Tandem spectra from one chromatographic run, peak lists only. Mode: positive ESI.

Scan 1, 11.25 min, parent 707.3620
707.360 100
587.410 3
588.413 1
474.376 1

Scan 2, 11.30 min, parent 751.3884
632.440 100
633.436 40
631.430 28
694.439 23
383.917 22
476.551 18
352.298 17
415.102 17
693.458 17
416.122 16
282.151 16
464.444 16
432.275 16
83.909 16
88.045 15
62.971 15
229.941 15
319.236 15
84.988 14
456.688 14
104.051 14
58.981 13

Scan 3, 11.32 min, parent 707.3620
707.360 100
587.410 3
588.414 1

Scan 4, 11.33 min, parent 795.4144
795.411 100
675.461 3
676.464 1

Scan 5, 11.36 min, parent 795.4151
795.411 100
675.464 2
676.468 1

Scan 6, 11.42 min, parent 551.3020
551.298 100
523.306 3
524.307 1
437.264 1
522.252 1

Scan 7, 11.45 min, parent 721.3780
721.373 100
601.426 3
602.430 1

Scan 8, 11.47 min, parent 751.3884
632.426 100
349.234 90
655.297 89
425.257 85
570.089 73
629.541 64
730.313 64
706.127 63
432.180 62
188.937 61
216.245 61
705.177 61
304.237 57
195.001 56
543.189 56
139.953 56
528.380 55
125.098 54
439.392 54
538.004 54
55.933 48

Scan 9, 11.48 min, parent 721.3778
721.373 100
601.424 3
602.425 1

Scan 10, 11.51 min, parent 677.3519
677.349 100
557.398 3
558.403 1

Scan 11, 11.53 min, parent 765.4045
765.401 100
645.452 2
646.457 1

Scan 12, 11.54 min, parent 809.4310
809.426 100
690.482 3
689.467 2
190.006 1
552.680 1
473.439 1
676.986 1
124.096 1
294.269 1
149.991 1
172.155 1
394.170 1
161.970 1
233.150 1
355.004 1
67.024 1

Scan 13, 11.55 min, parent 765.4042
765.400 100
645.455 2
183.008 1
646.457 1
707.469 1
731.339 1
700.500 1
70.991 1

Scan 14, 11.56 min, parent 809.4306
809.426 100
689.471 3
690.478 1
354.759 1
221.153 1
492.730 1
702.502 1
169.100 1
563.681 1
159.945 1
246.753 1
257.011 1
469.689 1
74.951 1
729.480 1
457.137 1
197.869 1
90.872 1
171.962 1
349.879 1
155.022 1
256.987 1

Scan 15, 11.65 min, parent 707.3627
474.376 100
587.415 90
311.296 89
309.277 69
236.148 36
197.824 29
77.025 22
154.164 22
187.815 21
402.975 21
366.303 21
258.980 21
339.272 20
353.820 20
69.044 19
392.073 19
126.983 18
107.857 18

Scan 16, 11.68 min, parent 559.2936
559.290 100
439.337 1

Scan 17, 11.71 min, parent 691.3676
691.364 100
571.415 3
572.414 1

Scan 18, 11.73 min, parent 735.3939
735.389 100
475.380 3
615.436 3
474.373 2
236.149 1
616.438 1
152.023 1
86.937 1
326.298 1
149.098 1
622.432 1
442.999 1
156.802 1
70.987 1
61.015 1
213.027 1
134.923 1
54.032 1

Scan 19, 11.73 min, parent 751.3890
631.435 100
349.233 32
343.299 31
55.087 31
688.507 29
237.285 29
117.066 28
375.424 28
347.221 27
51.904 27
61.030 27
53.925 26
596.998 26
297.067 25
313.934 25
332.961 23
84.877 23

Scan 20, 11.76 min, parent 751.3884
631.429 100
347.219 98
632.438 59
318.881 48
417.876 40
109.094 38
421.450 38
348.221 38
425.264 36
402.901 35
266.871 34
696.947 34
160.185 34
484.275 34
166.154 33
63.930 33
177.111 32
51.935 30

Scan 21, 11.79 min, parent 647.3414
647.338 100
527.390 3
528.393 1

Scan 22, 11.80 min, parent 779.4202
779.415 100
153.080 10
567.901 10
269.698 9
512.141 9
242.876 9
133.164 9
150.040 9
608.334 9
163.048 9
155.934 8
58.902 8
89.102 8
582.003 8
53.059 8
55.053 7

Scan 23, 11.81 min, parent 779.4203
779.415 100
659.465 3
660.465 2
379.240 2
329.959 2
371.894 2
183.867 2
176.228 1
423.481 1
293.287 1
202.887 1
117.021 1
71.993 1
728.510 1
775.386 1
155.932 1
105.034 1
266.938 1
156.960 1

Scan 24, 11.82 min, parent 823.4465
823.441 100
703.491 3
704.485 2
168.103 1
762.563 1
65.024 1
682.416 1
105.080 1
296.081 1
359.142 1
87.996 1
79.112 1
461.102 1
386.925 1
113.947 1
88.053 1
79.003 1
88.000 1
51.907 1
57.975 1
55.046 1
59.011 1

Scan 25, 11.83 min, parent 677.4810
677.477 100
309.276 1

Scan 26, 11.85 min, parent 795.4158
795.411 100
227.200 3
675.464 2
676.453 1
215.120 1
104.112 1
97.925 1
128.074 1

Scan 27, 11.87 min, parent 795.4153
795.411 100
227.200 54
675.459 2

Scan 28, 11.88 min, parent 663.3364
311.293 100
309.278 86
543.385 5

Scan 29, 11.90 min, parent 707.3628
707.360 100
587.411 2
311.293 2
309.275 2
588.415 1
474.376 1
470.344 1

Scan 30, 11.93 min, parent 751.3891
751.386 100
631.427 3
517.370 1
119.868 1
80.972 1
476.301 1
393.231 1
305.137 1
219.752 1

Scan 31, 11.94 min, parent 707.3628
707.359 100
587.410 3
309.277 2
311.293 2
474.373 1
588.405 1
133.085 1

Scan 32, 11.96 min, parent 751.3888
751.387 100
227.200 3
631.432 3
632.432 1
561.783 1
446.324 1
131.035 1
476.428 1
234.026 1
629.052 1
152.021 1
62.901 1
149.995 1

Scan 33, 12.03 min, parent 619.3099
619.307 100
362.266 5
499.358 4
376.281 2
363.269 2
500.362 1
84.080 1
539.348 1
309.327 1
348.249 1

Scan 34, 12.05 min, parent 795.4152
795.411 100
675.457 2
676.451 1
301.845 1
698.963 1
121.159 1
661.402 1
780.943 1
370.748 1
369.392 1
643.797 1
192.172 1
649.100 1
678.580 1
508.155 1
232.782 1
62.976 1
67.930 1

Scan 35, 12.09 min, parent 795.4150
795.412 100
675.460 3
263.867 1
355.176 1
599.678 1
449.723 1
779.519 1
76.945 1
110.904 1
75.110 1
674.472 1
472.738 1
482.540 1
520.736 1
68.892 1
227.115 1

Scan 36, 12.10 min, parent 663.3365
663.333 100
311.293 62
309.277 55
543.383 5

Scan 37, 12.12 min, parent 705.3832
705.379 100
585.432 3
586.429 1
416.201 1
121.029 1
61.998 1
650.005 1
365.131 1
461.457 1
651.341 1

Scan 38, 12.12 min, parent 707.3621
707.360 100
587.409 3
311.293 3
309.276 2
283.260 1
474.371 1
586.427 1
588.404 1
284.264 1

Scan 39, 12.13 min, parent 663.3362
311.293 100
309.277 90
543.384 7

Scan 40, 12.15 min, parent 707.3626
707.360 100
587.408 3
311.293 2
309.277 2
283.261 1
474.373 1
588.402 1
323.292 1

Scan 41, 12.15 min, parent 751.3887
751.386 100
284.265 6
283.262 6
631.438 2
285.268 2
439.999 1
590.510 1
691.504 1
632.441 1
89.059 1
279.155 1
312.296 1
705.054 1
279.129 1
484.498 1
324.358 1
107.936 1
268.225 1
423.031 1
359.783 1
421.045 1
174.959 1

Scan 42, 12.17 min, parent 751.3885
751.386 100
283.262 5
284.265 5
631.439 3
311.292 1
285.267 1
312.298 1
135.049 1
435.155 1
401.815 1
647.673 1
439.361 1
118.887 1
173.836 1

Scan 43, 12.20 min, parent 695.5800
695.577 100
311.293 84
312.297 45

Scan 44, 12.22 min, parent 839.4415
839.434 100
719.470 2
368.660 1
511.935 1
824.610 1
543.586 1
54.936 1
184.059 1
674.021 1
158.872 1
191.106 1
51.918 1
54.030 1

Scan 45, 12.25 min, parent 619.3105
619.306 100
499.359 4
362.265 3
376.279 1
500.359 1
539.339 1
348.250 1
309.325 1
363.268 1

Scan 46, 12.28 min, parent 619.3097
619.306 100
362.265 14
499.358 6
376.280 5
363.269 5
348.249 2
377.282 2
500.362 1
539.350 1
109.100 1
356.799 1

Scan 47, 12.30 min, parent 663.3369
663.333 100
311.293 50
309.278 40
543.385 3
421.265 2

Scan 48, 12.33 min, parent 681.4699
681.466 100
311.293 15
297.277 7
283.262 4
277.176 3
427.280 2
398.359 1
312.297 1
309.277 1
310.280 1
164.007 1
120.965 1
425.262 1
325.309 1
115.086 1
519.435 1
278.180 1
397.348 1

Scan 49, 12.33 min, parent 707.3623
707.352 100
311.293 3
413.265 2
283.262 2
587.407 2
284.268 2
309.279 2
474.376 1
312.297 1
701.931 1
211.178 1
257.736 1
615.781 1
243.778 1

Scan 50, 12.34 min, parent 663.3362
663.334 100
311.293 38
309.277 34
421.265 28
576.457 19
577.460 14
422.269 9
128.031 9
645.477 5
435.277 4
403.252 4
543.380 3
334.232 3
646.467 3
436.281 2
396.212 2
530.445 1
253.180 1
558.441 1
409.974 1
479.824 1
448.915 1

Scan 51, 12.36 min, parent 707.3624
707.353 100
283.262 8
284.266 7
413.264 4
311.293 3
587.412 3
309.280 2
588.412 1
312.297 1
387.192 1
650.431 1
561.712 1
425.267 1
639.174 1
85.064 1
282.289 1
379.930 1
431.325 1
559.943 1
365.225 1
340.203 1
453.498 1

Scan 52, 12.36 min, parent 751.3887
751.386 100
631.428 2
632.421 1
311.292 1
248.255 1
278.180 1
149.995 1
287.255 1
200.165 1
334.709 1
365.225 1
667.132 1
166.846 1
84.922 1
196.049 1
88.093 1
90.042 1

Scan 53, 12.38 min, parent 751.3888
751.386 100
631.436 2
632.432 1
606.712 1
194.806 1
470.390 1
195.076 1
271.112 1
145.981 1
73.910 1
393.923 1
168.129 1
538.325 1
402.079 1
51.987 1
222.092 1

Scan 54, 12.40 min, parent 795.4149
795.410 100
675.459 2
697.388 1
311.297 1
591.332 1
103.084 1
305.113 1
219.991 1
61.997 1
606.666 1
245.928 1
221.259 1
113.083 1
128.139 1

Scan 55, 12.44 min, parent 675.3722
675.369 100
555.418 3
556.418 1
398.363 1

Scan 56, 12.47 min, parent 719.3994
719.394 100
599.446 2
82.095 1
675.955 1
132.176 1
509.122 1
418.813 1
104.056 1
222.826 1
264.993 1

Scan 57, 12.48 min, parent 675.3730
675.363 100
555.414 5
435.280 3
399.904 2
317.071 2
353.773 1
119.027 1
576.068 1
53.969 1
116.038 1
384.827 1
364.230 1
374.270 1
75.958 1
201.134 1
307.217 1
52.993 1
485.171 1
61.080 1
58.965 1

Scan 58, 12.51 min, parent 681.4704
681.467 100
311.294 16
309.278 8
398.362 4
312.296 3
325.309 3
396.347 3
297.277 2
283.262 2
310.281 2
323.292 1
397.348 1
425.264 1
399.361 1
191.163 1
152.876 1
246.156 1
123.870 1
73.948 1
299.903 1
580.615 1
183.025 1

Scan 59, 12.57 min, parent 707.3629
707.360 100
587.413 3
167.979 2
311.295 1
55.996 1
413.204 1
283.264 1
301.728 1
699.100 1
556.516 1
151.044 1
271.107 1
127.966 1
701.771 1
62.966 1

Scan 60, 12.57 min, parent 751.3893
751.386 100
184.074 3
631.431 2
263.964 1
495.268 1
512.287 1
197.793 1
473.826 1
212.146 1
152.129 1
173.971 1
323.070 1
273.231 1
55.960 1
98.016 1

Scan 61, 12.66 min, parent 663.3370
283.262 100
309.278 78
284.266 70
311.293 55
543.386 13
312.298 12
310.282 10
576.449 5
307.263 4
463.355 4
194.934 3

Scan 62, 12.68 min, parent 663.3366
663.333 100
283.262 45
284.265 32
309.278 20
311.293 17
312.296 4
543.383 4
310.280 4
307.262 2
255.232 2
421.263 1
89.059 1

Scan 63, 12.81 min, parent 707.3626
707.359 100
587.414 4
309.281 2
167.980 1
84.080 1
452.214 1
588.410 1
548.143 1
427.283 1
479.410 1
123.913 1
391.773 1
138.105 1
86.080 1
342.329 1
108.092 1
332.961 1
234.970 1
124.033 1
106.071 1
80.941 1
99.907 1

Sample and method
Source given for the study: environmental samples
Mass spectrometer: LTQ Orbitrap Elite
Material: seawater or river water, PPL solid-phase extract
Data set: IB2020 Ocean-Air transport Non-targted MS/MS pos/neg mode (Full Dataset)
